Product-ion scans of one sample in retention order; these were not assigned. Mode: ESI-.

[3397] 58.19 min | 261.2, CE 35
243.1	100
244.0	2
245.2	3

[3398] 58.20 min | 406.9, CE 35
194.8	3
214.9	3
226.1	5
275.8	4
293.0	19
307.1	5
311.0	100
360.1	8
361.3	8
363.1	2
371.2	5
389.1	57
391.5	2
393.0	5

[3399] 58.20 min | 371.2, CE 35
155.0	5
199.2	2
227.3	3
253.3	2
285.3	3
287.1	4
325.2	7
327.1	28
329.4	4
336.1	13
339.7	2
351.6	3
353.3	100
355.1	14

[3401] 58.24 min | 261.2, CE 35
243.1	100
245.4	4

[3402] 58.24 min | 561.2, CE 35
210.2	11
215.0	29
338.1	14
402.1	11
414.8	16
428.1	11
445.6	26
447.3	17
462.8	36
472.0	29
476.9	21
486.6	12
490.4	13
493.1	19
507.6	16
511.5	24
515.0	88
517.2	59
525.0	18
529.4	11
535.4	25
542.8	100

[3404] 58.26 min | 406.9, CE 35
276.5	2
293.2	11
311.0	100
342.6	2
361.2	7
363.1	3
371.2	3
389.1	35
390.0	2

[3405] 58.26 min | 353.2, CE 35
130.7	12
223.1	4
238.7	25
259.6	10
281.1	2
285.2	4
291.1	8
295.8	2
307.1	4
335.4	100
336.1	4
337.2	18

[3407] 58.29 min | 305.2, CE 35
175.0	8
182.9	3
205.1	3
227.2	12
243.4	15
245.3	2
261.0	10
262.9	2
269.2	5
286.2	5
287.3	100
288.4	3
289.0	3

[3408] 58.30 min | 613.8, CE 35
314.0	20
336.8	17
345.1	18
347.4	23
395.3	39
451.9	40
478.0	24
480.8	23
517.7	72
528.1	39
545.0	34
550.7	25
567.1	69
567.9	59
568.9	20
569.7	43
583.6	42
586.1	33
595.4	100
596.9	22
598.0	30
599.0	74

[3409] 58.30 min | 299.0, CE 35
208.9	2
237.4	2
241.2	3
255.2	5
269.2	2
281.2	23
283.0	100

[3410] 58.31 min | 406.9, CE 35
292.9	15
296.2	2
308.2	3
311.0	100
339.1	3
344.3	3
360.2	4
361.1	11
363.2	3
370.9	3
388.5	7
389.2	52
398.0	3

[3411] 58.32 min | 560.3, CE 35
306.3	13
348.7	11
396.5	8
422.7	7
428.0	8
442.1	24
447.3	23
454.1	17
464.5	11
465.3	17
478.0	36
494.5	13
496.4	6
497.3	14
514.2	100
516.7	37
524.2	22
533.2	16
541.2	18
542.3	36
543.0	30
545.9	6

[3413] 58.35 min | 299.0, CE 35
255.2	6
281.2	22
283.0	100

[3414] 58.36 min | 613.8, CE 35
255.1	27
355.0	32
384.5	22
433.1	43
499.3	34
521.8	26
545.9	16
548.8	33
549.7	31
554.0	33
557.4	12
566.9	47
568.4	37
569.3	24
570.5	27
578.1	48
583.5	16
595.7	100
596.5	20
597.1	62
598.3	94
604.3	90

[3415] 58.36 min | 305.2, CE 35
175.0	7
208.8	2
227.2	4
243.2	11
245.2	2
261.2	4
269.3	9
277.1	3
286.4	7
287.2	100
289.5	2

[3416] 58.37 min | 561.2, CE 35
213.8	26
341.2	11
360.2	13
444.7	37
465.4	41
496.8	25
497.6	12
498.5	10
500.3	22
503.6	20
515.0	100
515.8	20
521.7	12
524.8	10
530.9	32
533.1	30
534.2	18
538.7	63
542.6	64
543.5	94
546.1	18
552.0	45

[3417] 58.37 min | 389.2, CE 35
188.9	8
192.9	7
243.3	7
253.1	8
261.2	7
275.7	11
293.1	14
322.0	21
325.1	10
331.0	18
342.7	26
343.4	36
345.0	39
346.8	13
353.2	49
354.1	7
355.3	8
357.3	9
363.5	8
370.3	8
371.2	100
380.0	14

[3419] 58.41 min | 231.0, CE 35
76.9	6
125.2	4
169.0	9
171.0	3
181.0	19
184.4	4
185.0	10
187.0	50
193.0	4
194.9	20
212.4	17
213.1	100
231.2	4

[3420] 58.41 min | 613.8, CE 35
259.9	19
265.4	18
274.9	19
393.5	23
395.3	48
424.5	13
474.9	36
483.0	12
517.3	32
519.5	26
525.2	16
540.2	19
542.2	10
548.6	15
558.9	11
568.1	72
575.5	43
577.1	14
583.6	15
589.1	12
595.3	100
596.5	15

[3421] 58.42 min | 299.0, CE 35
221.2	3
255.1	8
262.1	3
280.6	4
281.3	16
283.1	100
284.1	3

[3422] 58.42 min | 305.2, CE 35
174.9	7
193.1	5
208.9	3
227.3	19
243.2	14
258.9	5
261.1	4
264.3	3
269.1	11
287.2	100

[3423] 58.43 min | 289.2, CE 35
227.2	2
244.9	3
261.9	2
271.2	100
271.9	2

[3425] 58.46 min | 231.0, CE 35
119.2	4
130.8	22
151.1	5
160.7	8
169.3	19
171.0	40
174.8	6
184.3	21
185.1	19
186.6	39
202.8	6
204.2	15
212.2	32
213.1	100
214.3	9
216.2	7
230.9	7

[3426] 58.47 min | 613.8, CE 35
277.1	24
311.1	14
324.9	24
362.1	28
387.2	13
473.8	15
523.0	35
525.2	22
529.6	14
541.4	13
545.0	50
552.0	37
553.5	37
555.3	13
567.0	100
569.5	33
570.7	21
578.1	62
595.1	44
595.8	57
596.6	41
603.4	30

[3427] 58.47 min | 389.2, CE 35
125.2	4
157.0	5
181.0	6
233.2	5
269.2	4
271.1	6
275.3	23
289.3	14
293.1	22
295.2	5
301.5	12
325.4	4
329.4	10
338.3	5
343.2	27
345.0	29
346.0	10
353.3	40
357.3	9
371.2	100
372.0	8
373.4	4

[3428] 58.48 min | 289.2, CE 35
245.1	2
271.3	100
273.2	2

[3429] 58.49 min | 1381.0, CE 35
1323.7	100
1362.8	91

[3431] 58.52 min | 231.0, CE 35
92.9	10
99.0	4
109.1	4
125.1	15
151.0	12
169.1	6
171.1	18
185.3	4
186.2	15
186.9	34
189.1	6
194.7	12
203.0	18
212.2	17
213.2	100
215.1	9
230.9	20

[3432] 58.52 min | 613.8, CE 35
286.7	49
337.0	30
353.2	75
444.5	22
452.4	39
454.2	22
461.3	32
511.2	28
512.2	36
521.7	26
555.3	22
567.7	32
569.7	74
572.6	48
577.3	18
580.3	17
581.4	44
582.5	26
595.1	100
596.0	61
596.8	67
611.1	17

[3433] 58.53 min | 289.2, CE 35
245.3	3
253.1	5
271.2	100
273.3	4

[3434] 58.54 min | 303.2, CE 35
241.3	2
259.0	3
267.1	13
285.3	100
287.3	4

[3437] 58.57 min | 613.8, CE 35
336.9	37
374.2	16
478.1	24
483.1	35
485.4	35
517.1	39
528.0	23
545.1	59
551.1	54
552.1	28
567.1	46
568.0	78
570.1	24
575.6	50
576.4	44
578.0	13
586.9	12
592.1	74
595.0	100
596.7	92
598.0	23
599.3	97

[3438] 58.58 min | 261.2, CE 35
243.2	100
245.3	2

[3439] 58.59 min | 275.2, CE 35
231.1	3
257.2	100

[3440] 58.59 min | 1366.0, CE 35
1206.2	100

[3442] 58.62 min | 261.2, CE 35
215.2	2
243.1	100

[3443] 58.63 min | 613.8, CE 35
226.8	9
262.9	25
428.2	9
448.3	8
456.4	41
511.0	8
517.5	13
520.8	14
523.4	21
528.1	56
543.1	65
544.8	19
545.7	9
568.0	100
569.8	15
577.8	25
581.4	33
595.7	26
596.6	27

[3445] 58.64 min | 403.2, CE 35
159.0	14
171.0	16
219.2	9
239.1	14
253.2	8
268.9	9
275.1	8
303.1	15
307.0	27
313.2	13
317.2	12
319.3	8
338.2	9
343.6	8
357.0	84
357.7	10
359.3	21
360.0	23
366.9	16
373.1	21
385.2	100
389.3	10

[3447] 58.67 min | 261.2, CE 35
217.2	3
243.2	100

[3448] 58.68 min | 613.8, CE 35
194.9	31
243.0	26
341.4	12
437.2	10
438.3	10
467.9	33
468.9	20
481.1	40
487.9	20
493.6	18
523.7	12
528.0	54
529.5	19
552.2	37
570.0	9
571.8	32
575.3	16
577.8	17
595.0	42
596.0	100
604.5	27
613.8	12

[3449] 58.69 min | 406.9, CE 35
257.1	2
292.9	10
310.9	100
342.6	2
346.3	4
361.2	10
363.1	3
370.8	4
388.0	4
389.2	51
391.0	3

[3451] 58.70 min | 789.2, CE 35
646.9	19
702.5	66
720.3	42
727.9	81
733.2	68
744.7	13
752.3	100
770.2	40
771.5	99

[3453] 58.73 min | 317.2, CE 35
201.1	2
255.3	2
273.1	6
281.4	8
299.2	100

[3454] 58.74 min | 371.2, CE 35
173.0	2
181.0	3
226.7	2
231.4	3
241.2	4
257.0	7
259.2	3
267.2	2
309.5	4
317.3	2
325.2	7
327.0	8
336.2	13
337.5	3
339.3	3
351.5	2
353.2	100
353.9	2
355.2	5

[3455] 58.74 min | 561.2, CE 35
197.3	4
215.3	8
265.1	4
284.3	14
292.9	4
387.0	7
434.2	4
446.8	6
449.3	16
465.2	18
466.8	14
470.9	24
494.8	12
499.3	11
515.0	100
521.2	27
531.7	27
543.2	22
544.0	29
551.6	30
558.8	7

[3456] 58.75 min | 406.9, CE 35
293.1	24
311.0	100
327.6	5
346.2	2
349.2	4
352.7	3
360.6	12
361.4	5
363.2	6
370.2	4
371.2	3
379.0	2
385.7	6
388.4	10
389.2	35
397.7	2

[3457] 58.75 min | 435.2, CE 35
259.3	17
285.2	23
305.0	45
306.3	9
313.3	75
317.2	10
327.4	8
335.4	12
339.2	23
341.2	24
345.2	16
349.5	13
365.4	14
390.3	11
398.1	25
399.2	31
400.4	50
412.7	16
417.2	100
418.1	26
419.1	30
426.1	74

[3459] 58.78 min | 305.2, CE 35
175.0	10
227.2	10
243.2	15
269.2	3
271.1	3
287.1	100

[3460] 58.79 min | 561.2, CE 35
279.1	24
343.6	22
427.4	43
445.1	19
478.3	13
515.0	70
517.5	13
519.7	41
524.2	28
525.2	71
537.9	22
542.4	52
543.1	100
544.6	40
561.0	13

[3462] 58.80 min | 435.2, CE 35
159.0	12
162.9	7
179.3	5
205.2	7
213.5	9
249.4	14
267.0	21
287.1	28
333.2	11
339.1	15
342.3	19
343.1	8
345.0	19
348.6	11
353.3	29
379.0	10
383.6	7
389.2	100
391.1	88
400.1	10
417.0	84
418.2	10

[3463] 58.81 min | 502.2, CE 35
241.1	14
244.1	11
327.4	13
338.3	15
371.3	11
382.2	9
409.2	14
440.6	24
443.4	18
446.6	100
456.2	22
457.6	46
459.0	60
463.1	10
464.2	14
465.4	7
466.8	39
475.5	17
482.0	8
483.8	63
484.8	43
494.1	66

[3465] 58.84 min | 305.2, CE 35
175.0	5
192.8	2
227.2	14
243.3	14
245.0	3
261.0	3
269.2	16
287.3	100
289.3	4

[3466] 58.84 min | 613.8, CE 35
336.7	13
353.2	27
355.2	22
372.9	20
413.9	14
417.1	23
454.9	12
480.2	13
507.0	19
513.5	14
516.6	15
524.0	16
534.6	30
550.1	26
567.0	93
567.9	100
577.3	21
578.1	13
584.5	14
592.1	19
595.6	75
599.0	23

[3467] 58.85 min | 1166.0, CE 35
938.0	4
1006.0	100
1147.2	4
1165.6	10

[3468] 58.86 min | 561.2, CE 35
187.3	21
238.3	25
401.2	27
401.9	15
433.4	28
445.4	8
447.5	18
457.4	29
459.0	17
463.7	30
465.2	19
498.1	10
514.4	19
515.1	100
515.8	10
517.0	13
525.3	34
526.0	15
533.1	26
538.4	10
542.6	68
543.4	27

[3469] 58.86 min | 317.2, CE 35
270.8	3
273.3	2
281.2	5
299.3	100
301.1	2

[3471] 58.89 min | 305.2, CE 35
175.0	3
227.2	10
243.3	16
245.3	3
261.7	2
269.3	9
271.4	2
286.3	11
287.2	100

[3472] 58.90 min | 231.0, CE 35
94.9	10
125.0	4
127.1	5
143.1	3
145.9	6
149.3	8
151.0	13
152.9	4
155.0	7
170.0	5
171.1	5
175.1	5
183.9	6
185.1	10
187.2	29
190.9	8
194.8	7
201.1	11
202.7	13
205.0	5
213.0	100
215.3	6

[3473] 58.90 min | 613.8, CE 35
337.3	16
391.2	59
398.6	31
423.8	15
438.7	18
514.6	19
528.4	15
532.3	13
546.1	85
554.9	17
567.1	100
568.0	35
569.2	56
577.1	38
583.1	66
584.8	17
585.6	18
594.3	24
595.2	76
596.1	17
604.7	14
607.1	30

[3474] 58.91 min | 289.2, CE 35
243.6	3
271.2	100

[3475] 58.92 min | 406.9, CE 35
203.7	2
235.8	3
250.0	2
275.0	4
293.0	17
311.0	100
313.0	3
319.5	5
321.9	4
329.1	3
360.4	12
361.2	11
369.3	5
371.1	3
388.5	7
389.2	41
398.0	2

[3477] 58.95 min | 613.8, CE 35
249.1	27
266.1	16
283.1	25
311.3	13
480.5	20
481.3	16
496.3	21
509.0	16
511.7	13
517.7	28
542.2	18
550.2	12
557.3	15
559.5	18
567.4	100
568.0	62
569.0	20
569.9	68
590.5	14
595.0	20
595.9	52
609.1	22

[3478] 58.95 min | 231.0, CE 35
132.0	21
151.2	7
157.1	5
161.1	13
162.1	10
168.2	13
185.2	30
186.7	36
194.9	7
202.9	17
204.8	10
212.4	34
213.1	100
231.3	8

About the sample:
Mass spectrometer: LTQ-FT (Thermo Fisher Scientific)
Sample: a blank or control run
Project: Untargeted metabolome analysis of foods using LC-MS (1)
Accession: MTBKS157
